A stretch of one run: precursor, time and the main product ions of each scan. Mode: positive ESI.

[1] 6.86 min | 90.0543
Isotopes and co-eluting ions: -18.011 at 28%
peak_mz, Abund
44.0513, 100

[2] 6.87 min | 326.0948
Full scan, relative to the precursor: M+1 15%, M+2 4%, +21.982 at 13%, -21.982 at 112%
peak_mz, Abund
70.0633, 20
84.0417, 20
124.0357, 40
136.0706, 20
152.0330, 60
156.0284, 20
192.0713, 20
193.0619, 100
194.0472, 40
211.0650, 100
228.1119, 20
236.0970, 20
264.0774, 20

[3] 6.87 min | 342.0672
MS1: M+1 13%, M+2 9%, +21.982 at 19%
peak_mz, Abund
70.0657, 50
104.1100, 100
177.0278, 50

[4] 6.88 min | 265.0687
peak_mz, Abund
69.0671, 5
72.0426, 5
81.0404, 5
84.0804, 10
98.0623, 5
100.0679, 5
122.0685, 100
134.0343, 5
144.0373, 10
144.0457, 21
188.0630, 5

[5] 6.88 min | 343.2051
peak_mz, Abund
70.0645, 100
84.0791, 67
112.0857, 33
112.1140, 67
115.0854, 33
147.1094, 33
157.1080, 33
167.1209, 33
179.0246, 33
187.0911, 33
187.1046, 67
195.1155, 33
209.1340, 33
246.1161, 33
246.1492, 33
255.1366, 33
263.1534, 67
266.1458, 33
325.1657, 33
326.1776, 67

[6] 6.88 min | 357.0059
peak_mz, Abund
70.0598, 8
76.0336, 8
84.0404, 8
85.0353, 17
92.0081, 8
113.0369, 33
129.1038, 17
130.0396, 17
130.0508, 25
131.0382, 25
131.0479, 33
132.0439, 8
133.9854, 8
136.0608, 8
143.0709, 8
143.0809, 8
160.0046, 8
160.0543, 8
162.0195, 8
164.0110, 8
177.0334, 100
178.0220, 8
178.0332, 17
179.0284, 33
179.0378, 25
179.0509, 25
181.0345, 8
181.0496, 8
194.9958, 8
201.0884, 8
207.0138, 8
235.0186, 17
237.0112, 33
237.0285, 17
247.0914, 25
311.0040, 17

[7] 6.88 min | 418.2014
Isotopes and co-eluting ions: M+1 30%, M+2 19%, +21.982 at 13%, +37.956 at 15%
peak_mz, Abund
70.0598, 25
102.0555, 50
158.0924, 25
175.1054, 25
175.1184, 50
175.1296, 25
215.0585, 25
218.0508, 25
226.0790, 25
237.0934, 25
238.0789, 25
255.0985, 25
255.1119, 50
263.0553, 25
272.1303, 25
285.0529, 25
323.1367, 50
384.1305, 25
384.1635, 25
400.1833, 25
400.2086, 25
401.1932, 50
401.2129, 50
418.1984, 100

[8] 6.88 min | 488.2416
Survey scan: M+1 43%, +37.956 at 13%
peak_mz, Abund
70.0645, 50
227.1049, 100
227.1197, 100
345.1656, 50
345.2074, 50
359.2103, 50
373.1712, 100
373.1929, 100
391.1912, 50
391.2078, 100

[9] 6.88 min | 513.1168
peak_mz, Abund
156.0547, 11
513.1110, 100

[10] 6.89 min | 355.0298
peak_mz, Abund
76.0200, 4
85.0391, 17
92.0174, 11
99.0540, 5
107.9967, 6
112.0454, 5
113.0323, 7
130.0522, 34
131.0477, 53
131.9969, 6
136.0573, 4
162.0192, 9
177.0332, 100
179.0450, 10
235.0291, 38

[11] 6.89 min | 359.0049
peak_mz, Abund
70.0597, 25
85.0339, 25
88.0720, 100
110.0655, 25
131.0413, 25
156.0774, 25
177.0276, 75
179.0375, 25
179.0582, 50
237.0131, 25
298.9889, 25
313.1285, 25

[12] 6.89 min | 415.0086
peak_mz, Abund
70.0609, 17
119.0872, 66
123.0453, 17
136.0541, 17
204.9886, 17
212.0621, 33
212.0703, 17
225.0888, 33
243.0983, 33
270.9490, 17
295.0752, 17
295.0970, 100
311.9857, 17
358.1187, 33
370.0934, 17
377.0654, 33
397.1078, 17
398.1109, 17

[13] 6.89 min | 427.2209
peak_mz, Abund
40.9570, 50
164.9425, 50
168.0120, 50
169.1359, 50
197.1225, 50
213.1337, 50
231.0819, 50
244.0413, 50
267.0953, 50
274.0899, 50
295.0728, 50
313.0887, 50
410.1163, 100

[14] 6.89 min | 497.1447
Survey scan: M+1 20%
peak_mz, Abund
271.0716, 4
368.1144, 4
479.1210, 4
497.1397, 100

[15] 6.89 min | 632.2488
peak_mz, Abund
292.1449, 100
328.1164, 100

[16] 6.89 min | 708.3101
peak_mz, Abund
649.3353, 100

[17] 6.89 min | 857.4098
peak_mz, Abund
520.2845, 100

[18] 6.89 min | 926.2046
peak_mz, Abund
268.1137, 33
462.1053, 33
597.1461, 67
923.1214, 33
926.2151, 100

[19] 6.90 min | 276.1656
peak_mz, Abund
60.0556, 25
70.0644, 100
74.0554, 25
98.9799, 25
104.0568, 25
112.0752, 25
113.0696, 25
116.0642, 25
130.0923, 25
172.1150, 50
175.1163, 75
259.1337, 50

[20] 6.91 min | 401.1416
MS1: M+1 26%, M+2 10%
peak_mz, Abund
102.0525, 67
137.0623, 33
145.0305, 33
156.0791, 33
175.1201, 33
179.0563, 33
189.0198, 33
220.9882, 33
221.0090, 33
223.0086, 33
223.0212, 33
225.0087, 33
244.9729, 33
250.0932, 67
251.0965, 33
252.0883, 33
256.9824, 33
256.9982, 100
257.0748, 33
273.0440, 33
286.1402, 33
298.0008, 67
383.0154, 33
401.1476, 33

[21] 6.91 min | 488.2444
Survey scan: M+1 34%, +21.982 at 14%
peak_mz, Abund
112.0871, 100
116.0642, 50
227.1046, 100
227.1173, 50
227.1533, 50
320.1247, 50
356.1562, 50
373.1571, 100
373.1870, 100
391.1768, 50
435.1924, 50
470.2395, 100

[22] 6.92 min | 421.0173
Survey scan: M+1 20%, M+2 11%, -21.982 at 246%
peak_mz, Abund
130.0458, 25
189.0179, 50
221.0007, 100
222.9918, 50
223.0065, 75
244.9840, 50
245.0038, 50
254.9680, 25
254.9859, 50
276.9590, 50
276.9730, 25
289.1192, 25
415.1373, 50

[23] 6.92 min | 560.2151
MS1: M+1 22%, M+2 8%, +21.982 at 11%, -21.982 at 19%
peak_mz, Abund
136.0606, 8
146.9814, 16
206.0583, 100
312.1074, 8
348.0560, 8
413.1526, 8
441.1636, 16
459.1377, 16
459.1678, 16
487.1207, 16
487.1486, 16
498.2087, 8
542.2040, 8
543.1861, 8

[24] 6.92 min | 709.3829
peak_mz, Abund
355.0512, 11
355.0750, 27
355.1121, 4
560.2202, 4
707.1817, 4
709.3770, 100

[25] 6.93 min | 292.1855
peak_mz, Abund
72.0819, 50
84.0468, 75
89.1037, 50
102.0511, 25
116.0658, 25
126.0531, 100
129.8985, 25
144.0624, 25
184.0778, 25

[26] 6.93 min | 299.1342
peak_mz, Abund
84.0442, 67
98.9814, 67
109.0683, 33
124.0872, 100
124.1013, 33
170.0949, 100
193.0988, 33

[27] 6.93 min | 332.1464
peak_mz, Abund
70.0597, 50
70.0715, 100
116.0673, 50
158.0851, 50
167.0826, 50
185.0877, 100
195.0701, 50
288.1214, 50
296.0682, 50
314.0717, 50
314.0966, 50

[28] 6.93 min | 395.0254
peak_mz, Abund
40.9588, 100
56.0455, 50
177.0238, 50
280.1298, 50

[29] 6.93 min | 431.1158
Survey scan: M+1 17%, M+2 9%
peak_mz, Abund
70.0609, 5
129.0957, 5
130.1084, 5
186.1330, 5
197.1245, 5
259.0659, 5
311.0706, 9
414.2130, 5
431.1155, 100

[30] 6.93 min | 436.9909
peak_mz, Abund
46.0678, 33
186.0640, 33
199.9917, 33
234.0930, 33
317.0722, 67
317.0822, 33
420.0851, 33
436.9854, 100

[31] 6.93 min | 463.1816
peak_mz, Abund
136.0639, 50
188.0628, 100
205.0973, 50
253.1001, 50
309.1700, 50
341.9953, 50
430.1008, 50

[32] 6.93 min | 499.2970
peak_mz, Abund
70.0609, 25
331.1883, 25
499.2914, 100

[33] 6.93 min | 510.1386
peak_mz, Abund
110.0685, 33
131.0429, 33
136.0524, 33
156.0686, 67
156.0932, 67
177.0313, 67
208.9977, 33
211.0096, 33
235.0141, 33
355.0486, 67
355.0645, 100
355.0936, 67
510.1449, 67

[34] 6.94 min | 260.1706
peak_mz, Abund
46.0669, 33
70.0633, 67
71.0643, 100
72.0855, 33
88.0906, 67
104.1027, 33
105.1117, 33
114.0596, 33
115.0839, 67
116.0673, 67
127.0048, 33
143.0338, 33
152.0814, 33
155.0784, 33
166.1033, 33
172.1133, 67
173.0880, 33
186.0756, 33
212.0991, 33

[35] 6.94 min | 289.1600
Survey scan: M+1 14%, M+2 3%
peak_mz, Abund
60.0534, 33
68.0455, 33
70.0610, 33
70.0680, 100
84.0778, 67
88.0391, 33
113.0667, 33
127.1014, 33
157.0621, 33
158.0870, 33
168.0595, 33
175.1090, 33
175.1221, 100
175.1332, 33
185.1051, 33
195.0663, 33
196.0666, 33
213.0867, 33
255.1073, 33
272.1302, 33

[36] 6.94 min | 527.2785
peak_mz, Abund
133.0890, 67
186.1216, 33
213.1216, 100
271.0903, 33
297.1454, 33
315.1711, 33
347.0739, 33
347.0922, 67
525.5516, 33
527.2766, 67

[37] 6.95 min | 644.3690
peak_mz, Abund
112.0425, 20
133.0842, 20
243.0897, 20
422.0289, 20
523.9743, 20
644.3609, 100

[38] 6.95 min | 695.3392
peak_mz, Abund
70.0633, 8
422.0144, 4
644.3859, 4
693.1754, 4
695.3414, 100

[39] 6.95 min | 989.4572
peak_mz, Abund
341.1800, 100
695.3192, 100

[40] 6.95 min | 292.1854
peak_mz, Abund
70.0668, 33
72.0772, 67
84.0378, 33
84.0456, 33
89.0997, 33
126.0485, 100

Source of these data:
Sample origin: Homo sapiens
MS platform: ABI Sciex 6600 TripleTOF
Study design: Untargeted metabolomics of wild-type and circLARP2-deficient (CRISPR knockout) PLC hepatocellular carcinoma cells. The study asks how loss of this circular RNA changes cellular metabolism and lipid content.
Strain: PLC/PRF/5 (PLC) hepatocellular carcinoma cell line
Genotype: wild type
Material: Cultured cells
Sample: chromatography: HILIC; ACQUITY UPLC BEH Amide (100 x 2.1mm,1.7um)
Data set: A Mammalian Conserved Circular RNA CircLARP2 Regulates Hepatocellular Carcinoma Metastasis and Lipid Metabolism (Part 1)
